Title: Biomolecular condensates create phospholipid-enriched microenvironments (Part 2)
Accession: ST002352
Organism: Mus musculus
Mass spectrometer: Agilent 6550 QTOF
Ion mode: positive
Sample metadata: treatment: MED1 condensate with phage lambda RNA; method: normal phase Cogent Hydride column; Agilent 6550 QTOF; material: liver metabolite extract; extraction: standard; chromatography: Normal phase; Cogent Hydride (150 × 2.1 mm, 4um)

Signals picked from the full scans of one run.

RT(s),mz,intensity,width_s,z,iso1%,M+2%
101,200.2,1.0e5,3,-,-,-
101,59.1,9.7e4,8,-,-,-
101,488.4,9.0e4,4,-,-,-
101,198.1,7.8e4,6,-,-,-
101,471.4,7.3e4,4,-,-,-
101,502.4,6.9e4,5,-,-,-
101,239.1,5.1e4,6,-,-,-
101,510.4,4.5e4,4,-,-,-
101,316.3,4.1e4,4,-,-,-
102,526.4,5.3e5,3,-,-,-
102,482.4,5.0e5,4,1,18,5
102,512.4,1.0e5,4,-,-,-
102,468.4,1.0e5,4,-,-,-
102,596.5,9.4e4,4,-,-,-
102,532.3,8.8e4,5,-,-,-
102,216.2,8.0e4,3,-,-,-
102,464.3,5.0e4,7,1,29,-
102,540.4,5.0e4,4,-,-,-
102,258.2,4.8e4,5,1,24,-
102,584.5,4.4e4,4,-,-,-
103,570.5,3.9e5,4,1,31,-
103,728.6,8.5e4,4,-,-,-
103,556.4,7.3e4,4,-,-,-
103,343.3,7.1e4,4,-,-,-
104,315.1,6.3e5,7,1,12,-
104,210.1,2.7e5,4,-,-,-
105,533.3,2.5e6,4,1,28,8
105,480.3,1.6e6,4,1,26,7
105,498.3,8.7e5,4,1,28,8
105,516.3,6.6e5,4,1,29,9
105,462.3,3.1e5,4,1,30,-
105,554.3,2.2e5,4,1,29,-
105,531.3,1.4e5,4,-,-,-
105,514.3,1.2e5,4,-,-,-
105,516.2,1.2e5,4,-,-,-
105,264.1,1.0e5,26,-,-,-
105,466.2,9.8e4,3,-,-,-
105,496.3,5.6e4,3,-,-,-
105,259.1,4.5e4,4,-,-,-
105,538.3,4.2e4,3,-,-,-
106,614.5,1.4e5,7,1,37,-
107,292.1,3.4e5,51,-,-,-
107,808.4,9.1e4,7,-,-,-
107,257.2,6.8e4,6,-,-,-
107,678.5,4.4e4,4,-,-,-
107,600.5,4.4e4,7,-,-,-
108,307.1,7.4e6,16,1,11,2
109,772.6,1.1e5,5,1,44,-
109,329.1,1.0e5,11,-,-,-
109,345.1,5.8e4,10,-,-,-
110,658.5,1.9e5,6,1,38,-
111,744.6,4.2e4,5,-,-,-
112,331.1,3.7e5,134,1,12,9
116,241.2,6.7e4,43,-,-,-
116,816.6,5.8e4,11,1,50,-
116,241.2,5.7e4,12,-,-,-
116,269.2,5.6e4,12,-,-,-
117,283.2,5.4e4,19,-,-,-
117,313.2,4.6e4,113,-,-,-
117,311.3,4.2e4,115,-,-,-
117,243.2,3.8e4,46,-,-,-
118,299.3,6.0e4,42,-,-,-
118,341.3,4.4e4,47,-,-,-
118,391.3,4.1e4,111,-,-,-
119,297.2,5.8e4,45,-,-,-
119,297.3,5.7e4,23,-,-,-
119,213.2,4.1e4,40,-,-,-
119,355.3,3.9e4,44,-,-,-
120,227.2,5.5e4,43,-,-,-
121,415.2,8.2e4,43,1,27,-
121,353.2,5.8e4,122,-,-,-
121,285.2,4.9e4,99,-,-,-
121,257.2,4.6e4,43,-,-,-
121,299.2,4.4e4,49,-,-,-
121,432.2,3.9e4,40,-,-,-
121,315.3,3.9e4,47,-,-,-
121,327.3,3.7e4,115,-,-,-
121,325.3,3.7e4,48,-,-,-
122,702.5,6.2e4,20,1,41,-
122,285.2,5.9e4,45,-,-,-
122,227.2,5.9e4,104,-,-,-
122,271.2,5.0e4,105,-,-,-
122,271.2,4.8e4,119,-,-,-
122,308.2,4.4e4,19,1,32,-
124,255.2,7.3e4,52,1,24,-
124,313.3,6.4e4,44,-,-,-
124,327.3,4.9e4,44,-,-,-
125,269.2,8.1e4,32,-,-,-
125,255.2,6.1e4,46,-,-,-
125,283.2,5.3e4,49,-,-,-
127,244.2,1.2e5,8,-,-,-
129,213.2,4.4e4,45,-,-,-
129,301.2,3.8e4,27,-,-,-
133,114.1,6.6e4,18,-,-,-
133,609.1,5.2e4,103,-,-,-
134,146.1,1.8e5,14,1,10,-
135,860.7,3.7e4,18,1,47,-
136,218.1,4.3e4,19,-,-,-
136,113.0,3.7e4,14,-,-,-
140,244.2,1.3e5,19,-,-,-
140,614.5,3.9e4,24,1,36,-
142,201.1,1.1e5,77,-,-,-
142,230.2,4.9e4,30,-,-,-
143,250.1,1.1e6,24,1,12,-
143,746.6,4.6e4,18,1,41,-
144,212.2,4.7e4,40,-,-,-
144,158.1,4.7e4,12,-,-,-
145,300.1,4.3e4,14,-,-,-
146,89.1,1.8e5,45,-,-,-
151,658.5,4.0e4,20,1,37,-
155,537.3,8.9e4,19,1,34,-
159,373.0,1.4e5,17,-,-,-
160,123.1,1.1e7,19,1,6,-
160,759.4,4.1e4,19,1,45,-
165,144.1,4.2e4,15,-,-,-
166,298.1,2.8e5,26,1,19,6
166,227.2,5.5e4,70,-,-,-
168,241.2,7.1e4,111,-,-,-
168,255.2,6.4e4,10,-,-,-
168,213.2,4.6e4,19,-,-,-
168,151.1,4.4e4,15,-,-,-
170,142.0,5.9e4,16,-,-,-
170,121.1,3.7e4,97,-,-,-
171,255.2,6.5e4,11,-,-,-
174,158.1,1.3e5,13,-,-,-
175,176.1,1.8e5,12,1,10,-
179,192.1,4.2e4,14,-,-,-
180,174.1,5.3e4,18,-,-,-
182,255.2,5.4e4,51,-,-,-
186,61.0,2.8e5,21,-,-,-
187,195.1,2.4e5,16,1,10,-
187,638.1,6.1e4,125,1,31,-
189,901.2,5.9e4,110,1,35,-
191,930.2,8.5e4,48,1,38,-
200,139.1,6.4e4,18,-,-,-
206,89.1,1.8e5,69,-,-,-
211,269.2,5.4e4,25,-,-,-
211,153.0,4.7e4,19,-,-,-
222,245.1,1.0e5,14,-,-,-
222,250.1,5.9e4,18,-,-,-
223,137.0,1.5e6,24,1,6,-
224,256.2,6.5e4,17,-,-,-
225,269.1,3.7e5,24,1,13,-
225,239.1,2.1e5,17,1,13,-
225,537.2,1.9e5,16,1,24,-
227,906.2,4.1e4,18,-,-,-
236,346.1,5.1e4,22,-,-,-
239,268.1,1.6e5,17,-,-,-
239,192.1,5.1e4,24,-,-,-
242,317.1,7.9e4,40,-,-,-
244,132.1,1.3e5,288,-,-,-
245,293.1,2.3e7,421,1,19,3
245,153.1,9.3e4,16,-,-,-
246,160.1,3.4e5,288,1,8,-
246,346.0,1.3e5,36,-,-,-
247,191.0,6.7e4,19,-,-,-
249,251.0,9.7e4,24,-,-,-
269,235.1,1.4e5,145,-,-,-
269,300.2,8.6e4,21,-,-,-
269,283.2,5.4e4,21,-,-,-
275,284.1,5.1e4,26,-,-,-
279,189.1,1.5e5,120,-,-,-
287,227.2,5.4e4,27,-,-,-
287,638.1,4.8e4,54,-,-,-
292,901.2,4.1e4,36,-,-,-
296,332.1,4.1e4,113,-,-,-
296,415.2,3.8e4,72,-,-,-
297,930.2,8.3e4,37,1,34,-
315,288.1,8.2e5,17,1,10,5
315,867.2,2.3e5,16,1,33,16
315,575.1,1.9e5,12,1,18,-
315,270.1,7.0e4,17,-,-,-
316,1154.3,6.4e4,14,1,43,-
321,344.2,1.1e5,19,-,-,-
322,136.1,2.5e5,15,-,-,-
329,930.2,7.0e4,63,1,43,-
340,265.1,3.9e4,10,-,-,-
348,59.1,4.8e4,95,-,-,-
358,388.3,1.0e5,14,-,-,-
368,129.1,5.2e4,135,-,-,-
379,159.1,1.2e5,139,-,-,-
385,460.1,4.1e4,7,-,-,-
390,173.1,4.6e4,161,-,-,-
391,432.3,6.5e4,13,-,-,-
400,126.0,1.3e6,11,1,3,5
400,668.1,3.5e5,12,1,22,16
400,251.0,1.2e5,9,-,-,-
400,793.2,5.0e4,8,-,-,-
401,1085.2,1.0e5,14,1,38,30
401,1210.3,7.6e4,12,1,41,-
401,1335.3,3.8e4,7,-,-,-
403,960.2,1.1e5,17,1,34,-
404,835.2,1.5e5,21,1,31,-
418,143.1,1.5e5,146,-,-,-
420,476.3,5.0e4,10,-,-,-
424,284.1,1.9e5,20,-,-,-
445,134.1,4.7e4,6,-,-,-
446,580.2,5.6e4,27,-,-,-
452,921.2,2.0e5,9,1,34,-
452,317.1,7.9e4,9,-,-,-
